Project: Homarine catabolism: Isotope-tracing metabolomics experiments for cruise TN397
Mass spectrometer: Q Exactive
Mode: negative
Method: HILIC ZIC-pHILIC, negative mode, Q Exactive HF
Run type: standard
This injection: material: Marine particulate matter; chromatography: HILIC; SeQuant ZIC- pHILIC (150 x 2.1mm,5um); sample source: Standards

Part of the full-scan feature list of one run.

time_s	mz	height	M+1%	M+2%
214	117.0193	9.1e4	-	-
214	228.0886	7.5e4	-	-
214	151.0028	7.3e4	-	-
214	222.9696	4.7e4	-	-
215	149.0591	1.6e5	-	-
215	203.0933	6.7e4	-	-
215	146.0544	6.6e4	-	-
215	210.0783	6.3e4	-	-
216	146.0462	8.6e4	-	-
217	91.0389	5.8e4	-	-
217	199.1700	4.8e4	-	-
218	125.0710	7.5e4	-	-
218	139.9372	6.8e4	-	-
218	171.1382	6.2e4	-	-
219	258.0668	3.1e5	-	-
219	320.0844	9.7e4	-	-
219	240.9821	8.0e4	-	-
219	96.9837	5.4e4	-	-
220	226.9575	5.7e4	-	-
220	137.0711	5.4e4	-	-
220	112.0141	4.3e4	-	-
221	76.9868	4.4e5	-	-
221	122.0348	3.4e5	-	-
221	76.0028	1.6e5	-	-
222	121.0590	6.4e4	-	-
222	196.0623	6.1e4	-	-
222	100.0029	5.0e4	-	-
223	80.0242	5.6e4	-	-
223	211.0734	5.3e4	-	-
223	109.0163	4.6e4	-	-
224	61.0016	1.7e5	-	-
225	248.7666	8.4e4	-	-
225	82.9598	5.9e4	-	-
225	134.0462	5.7e4	-	-
226	219.0000	1.1e5	-	-
226	112.0505	5.6e4	-	-
226	179.0567	4.1e4	-	-
226	96.9687	3.0e5	-	-
226	109.9948	2.9e5	-	-
226	213.0889	9.8e4	-	-
226	117.0447	9.1e4	-	-
226	222.9698	4.9e4	-	-
226	208.9211	4.4e4	-	-
227	124.0506	3.8e5	-	-
227	81.9519	1.3e5	-	-
227	93.0195	4.6e4	-	-
227	176.0572	4.2e4	-	-
228	171.1383	6.0e4	-	-
228	150.0299	5.7e4	-	-
228	293.1761	5.7e4	-	-
228	109.9409	5.5e4	-	-
228	124.0586	5.2e4	-	-
228	239.1129	4.6e4	-	-
229	72.9919	6.1e4	-	-
231	124.0505	3.3e5	-	-
231	85.0395	8.5e4	-	-
231	196.0624	6.8e4	-	-
231	152.0379	6.4e4	-	-
231	170.0464	4.8e4	-	-
232	238.1274	4.3e4	-	-
233	76.9688	4.5e5	-	-
233	73.0283	3.1e5	-	-
233	61.0359	1.3e5	-	-
233	96.0443	5.5e4	-	-
234	216.0889	9.3e4	-	-
234	188.0573	6.7e4	-	-
235	122.0349	4.0e5	-	-
235	137.0459	8.1e4	-	-
235	117.0197	8.0e4	-	-
235	248.7660	7.9e4	-	-
235	143.0353	7.2e4	-	-
235	149.0824	6.9e4	-	-
235	221.1546	6.9e4	-	-
235	201.0888	5.2e4	-	-
235	147.0555	5.0e4	-	-
236	124.0505	4.4e5	-	-
236	190.0729	1.5e5	-	-
236	249.1778	6.9e4	-	-
236	199.1700	5.9e4	-	-
236	80.9157	5.7e4	-	-
236	170.9961	5.7e4	-	-
236	473.2826	4.7e4	-	-
236	227.2017	4.5e4	-	-
236	248.8994	3.7e4	-	-
238	126.0299	5.5e4	-	-
238	176.0934	5.3e4	-	-
238	115.0052	4.5e4	-	-
238	237.0893	3.7e4	-	-
239	103.0290	4.1e4	-	-
239	61.0015	2.4e5	-	-
240	169.0513	5.9e4	-	-
240	112.0393	5.3e4	-	-
240	211.9118	5.1e4	-	-
242	99.0552	5.0e4	-	-
243	124.0506	3.9e5	-	-
243	119.0352	1.2e5	-	-
243	226.8300	7.3e4	-	-
243	155.0354	7.2e4	-	-
243	170.9961	6.0e4	-	-
244	73.0157	1.1e5	-	-
244	152.0457	7.7e4	-	-
244	61.0430	6.0e4	-	-
245	249.9701	2.2e5	-	-
245	61.9981	1.6e5	-	-
245	161.0461	1.4e5	-	-
245	200.0938	1.2e5	-	-
245	115.0291	9.0e4	-	-
245	199.0733	7.8e4	-	-
245	193.0727	6.3e4	-	-
245	239.1061	6.0e4	-	-
246	76.9868	4.1e5	-	-
246	61.1154	3.1e5	-	-
246	101.0597	2.3e5	-	-
246	202.0729	1.3e5	-	-
246	95.0603	1.3e5	-	-
246	316.7394	1.1e5	-	-
246	213.0890	9.6e4	-	-
246	201.0778	9.1e4	-	-
246	121.0590	9.0e4	-	-
246	174.0665	8.4e4	-	-
246	123.0189	7.9e4	-	-
246	117.0190	7.8e4	-	-
246	128.0343	7.7e4	-	-
246	112.0505	6.9e4	-	-
246	94.0035	6.9e4	-	-
246	93.0276	6.0e4	-	-
246	100.0029	5.6e4	-	-
247	91.0209	2.7e5	-	-
247	61.0271	1.3e5	-	-
247	126.8286	1.0e5	-	-
247	293.1763	8.2e4	-	-
247	126.9784	6.5e4	-	-
248	168.0130	4.5e5	-	-
248	275.9752	1.0e5	-	-
249	248.7662	7.2e4	-	-
249	78.9177	4.9e4	-	-
250	187.9993	8.0e4	-	-
250	158.0349	4.1e4	-	-
250	333.0432	6.1e4	-	-
251	124.0505	3.9e5	-	-
251	63.9913	1.2e5	-	-
251	167.0168	7.2e4	-	-
251	377.1060	5.9e4	-	-
252	215.0094	4.8e4	-	-
253	106.9797	7.4e4	-	-
253	62.9842	6.7e4	-	-
254	168.0214	8.7e4	-	-
254	249.1779	6.0e4	-	-
254	123.0076	5.4e4	-	-
256	122.0349	4.4e5	-	-
256	124.0505	3.9e5	-	-
256	134.0587	9.6e4	-	-
256	117.0190	8.4e4	-	-
256	166.0614	7.1e4	-	-
256	147.0303	6.9e4	-	-
256	80.0242	6.4e4	-	-
257	61.9981	1.4e5	-	-
257	61.0271	1.1e5	-	-
258	61.0366	6.0e4	-	-
259	167.0204	4.5e5	-	-
259	91.0389	6.2e4	-	-
259	115.0057	5.4e4	-	-
260	142.0500	1.4e5	-	-
261	339.9835	5.6e4	-	-
261	61.0011	3.9e5	-	-
261	199.1699	5.6e4	-	-
261	134.0458	3.7e4	-	-
262	61.0360	1.1e5	-	-
262	80.9157	6.1e4	-	-
265	89.0133	2.1e5	-	-
265	143.0353	6.4e4	-	-
265	110.0236	6.4e4	-	-
265	82.9598	6.0e4	-	-
265	248.7666	4.4e4	-	-
265	227.1047	3.7e4	-	-
266	95.9790	3.8e5	-	-
266	196.0624	6.1e4	-	-
266	166.0614	6.0e4	-	-
266	187.0732	6.0e4	-	-
266	226.9516	3.8e4	-	-
268	179.0568	4.2e4	-	-
268	123.0076	4.0e4	-	-
269	176.0823	7.2e4	-	-
269	201.0777	6.5e4	-	-
269	96.0444	5.0e4	-	-
270	115.0291	9.9e4	-	-
270	100.0029	5.1e4	-	-
270	122.0543	4.8e4	-	-
270	178.0728	4.3e4	-	-
271	117.0193	1.1e5	-	-
271	122.0712	1.0e5	-	-
271	146.0463	7.7e4	-	-
271	132.0194	4.9e4	-	-
271	201.0888	4.9e4	-	-
272	188.0572	7.3e4	-	-
272	110.0713	4.9e4	-	-
272	78.9656	4.6e4	-	-
273	135.9700	9.3e4	-	-
274	239.1399	7.3e4	-	-
275	213.0735	8.9e4	-	-
278	115.0137	4.8e4	-	-
278	164.0570	4.3e4	-	-
278	228.0695	4.2e4	-	-
279	150.0300	5.4e4	-	-
280	187.0732	8.9e4	-	-
280	61.0041	8.4e4	-	-
281	61.0174	4.8e5	-	-
281	214.0804	8.8e4	-	-
281	249.0454	3.7e4	-	-
282	137.0710	6.3e4	-	-
282	103.0290	3.9e4	-	-
283	154.9465	5.6e4	-	-
284	88.0392	4.2e4	-	-
285	226.9488	4.6e4	-	-
285	311.1689	4.4e4	-	-
286	90.0086	4.8e5	-	-
286	138.0663	4.4e5	-	-
286	107.0239	4.1e5	-	-
286	65.9973	3.4e5	-	-
286	134.0714	3.2e5	-	-
286	84.0191	2.7e5	-	-
286	123.0665	2.0e5	-	-
286	94.0035	2.0e5	-	-
286	140.0456	1.8e5	-	-
286	112.0505	1.6e5	-	-
286	117.0198	1.6e5	-	-
286	98.0348	1.6e5	-	-
286	94.0399	1.5e5	-	-
286	152.0457	1.5e5	-	-
286	138.0299	1.5e5	-	-
286	146.0462	1.3e5	-	-
286	173.0461	1.3e5	-	-
286	84.0272	1.3e5	-	-
286	164.0457	1.2e5	-	-
286	80.0242	1.2e5	-	-
286	151.0617	1.1e5	-	-
286	93.0195	1.1e5	-	-
286	147.0303	9.9e4	-	-
286	85.0395	9.8e4	-	-
286	123.0189	9.8e4	-	-
286	178.0728	9.7e4	-	-
286	87.0188	9.6e4	-	-
286	101.0345	9.3e4	-	-
286	126.0299	8.9e4	-	-
286	125.0710	8.8e4	-	-
286	110.0236	8.7e4	-	-
286	119.0353	8.6e4	-	-
286	203.0933	8.5e4	-	-
286	72.9919	8.5e4	-	-
286	100.0029	8.0e4	-	-
286	179.0569	7.8e4	-	-
286	191.0569	7.7e4	-	-
286	126.0662	7.6e4	-	-
286	211.0734	7.5e4	-	-
286	150.0300	7.4e4	-	-
286	112.0141	7.2e4	-	-
286	178.0615	6.8e4	-	-
286	112.0393	6.6e4	-	-
286	137.0539	6.6e4	-	-
286	243.0999	6.3e4	-	-
286	200.0573	6.3e4	-	-
286	147.0555	5.4e4	-	-
286	215.1044	5.4e4	-	-
288	149.0823	7.9e4	-	-
288	132.0193	6.7e4	-	-
288	61.0048	4.8e4	-	-
289	61.0013	3.2e5	-	-
289	61.1154	2.4e5	-	-
290	103.0389	4.8e4	-	-
290	99.0440	4.3e4	-	-
292	63.9913	4.1e4	-	-
292	141.0659	3.9e4	-	-
293	221.1544	6.1e4	-	-
293	129.0547	5.5e4	-	-
293	115.0058	4.2e4	-	-
293	122.0348	4.5e5	-	-
293	135.0554	1.7e5	-	-
293	158.0714	8.8e4	-	-
293	143.0354	7.2e4	-	-
295	77.9684	4.8e4	-	-
298	171.1383	6.8e4	-	-
298	61.0430	6.8e4	-	-
298	157.0113	5.4e4	-	-
298	88.0392	5.0e4	-	-
298	116.9334	4.8e4	-	-
298	154.9466	4.5e4	-	-
299	214.0793	9.9e4	-	-
299	533.1865	6.9e4	-	-
299	188.0573	6.8e4	-	-
299	230.1047	5.9e4	-	-
299	112.9845	5.7e4	-	-
300	213.0892	1.3e5	-	-
300	191.0932	9.9e4	-	-
300	201.0889	7.8e4	-	-
300	267.0930	7.2e4	-	-
300	248.7662	6.4e4	-	-
300	131.0434	5.1e4	-	-
300	238.1276	4.9e4	-	-
300	228.0886	3.9e4	-	-
301	61.0011	4.0e5	-	-
301	80.9157	5.5e4	-	-
302	302.0664	8.6e4	-	-
303	61.0174	4.8e5	-	-
303	266.0895	4.5e5	-	-
303	79.9562	8.0e4	-	-
303	329.0854	1.6e5	-	-
303	288.0716	6.4e4	-	-
303	114.0550	3.7e4	-	-
304	101.0233	2.0e5	-	-
304	124.0577	7.0e4	-	-
304	180.0772	5.8e4	-	-
304	110.0712	4.9e4	-	-
304	91.0389	4.8e4	-	-
305	109.0508	9.3e4	-	-
305	82.9598	6.2e4	-	-
305	139.0616	4.8e4	-	-
306	72.9919	5.8e4	-	-
306	199.1698	5.2e4	-	-
306	172.0703	3.7e4	-	-
307	135.0433	1.4e5	-	-
307	477.1775	8.3e4	-	-
307	226.9460	4.5e4	-	-
308	61.0033	1.2e5	-	-
308	179.0568	7.8e4	-	-
308	100.0028	6.6e4	-	-
308	123.0301	3.6e4	-	-
309	108.0385	1.7e5	-	-
309	199.0733	8.5e4	-	-
309	178.0616	6.2e4	-	-
309	193.0726	6.2e4	-	-
309	99.0552	5.7e4	-	-
309	125.0710	5.5e4	-	-
309	239.1128	4.4e4	-	-
309	241.0844	4.3e4	-	-
309	132.0193	3.8e4	-	-
310	185.0825	1.2e5	-	-
310	117.0198	1.0e5	-	-
310	146.0463	7.8e4	-	-
310	249.1788	4.9e4	-	-
310	96.0444	4.2e4	-	-
311	336.3276	7.9e4	-	-
311	147.0303	5.7e4	-	-
312	85.0031	6.4e4	-	-
313	61.0361	1.1e5	-	-
313	222.9698	4.9e4	-	-
314	61.0268	1.1e5	-	-
315	311.1689	5.2e4	-	-
316	169.0512	6.7e4	-	-
316	147.0555	5.9e4	-	-
316	178.0614	5.1e4	-	-
316	200.0572	4.4e4	-	-
317	96.0192	5.1e4	-	-
317	178.0726	4.8e4	-	-
318	76.9868	3.7e5	-	-
318	99.0188	2.7e5	-	-
318	93.0447	8.5e4	-	-
318	93.0194	6.4e4	-	-
318	110.0712	5.6e4	-	-
318	144.0657	4.9e4	-	-
318	170.0467	4.1e4	-	-
318	172.0508	3.9e4	-	-
319	184.0623	1.4e5	-	-
319	79.0289	1.0e5	-	-
319	214.0803	9.4e4	-	-
319	174.0666	8.4e4	-	-
319	68.0242	7.5e4	-	-
320	96.0079	9.2e4	-	-
320	196.0624	6.5e4	-	-
320	61.0062	5.7e4	-	-
320	164.0652	3.8e4	-	-
322	243.1000	4.0e4	-	-
323	94.0035	6.0e4	-	-
323	179.0568	5.3e4	-	-
323	227.1047	5.1e4	-	-
323	157.0113	5.8e4	-	-
323	238.1277	5.3e4	-	-
323	112.9845	5.0e4	-	-
323	159.0304	4.7e4	-	-
323	124.0623	4.4e4	-	-
323	237.0894	3.7e4	-	-
324	154.9465	8.3e4	-	-
324	83.0433	6.5e4	-	-
324	78.9656	5.6e4	-	-
324	150.0300	5.4e4	-	-
324	189.0888	4.6e4	-	-
325	84.0079	2.2e5	-	-
325	115.0041	4.6e4	-	-
325	178.0727	4.0e4	-	-
326	210.0782	9.5e4	-	-
326	117.0447	8.1e4	-	-
326	119.0353	7.9e4	-	-
326	193.0727	5.9e4	-	-
326	125.0710	5.2e4	-	-
327	109.9409	7.1e4	-	-
328	61.0270	1.0e5	-	-
328	203.0934	8.8e4	-	-
329	95.9790	4.7e5	-	-
329	284.2678	1.6e5	-	-
329	61.0041	7.6e4	-	-
329	222.9697	5.3e4	-	-
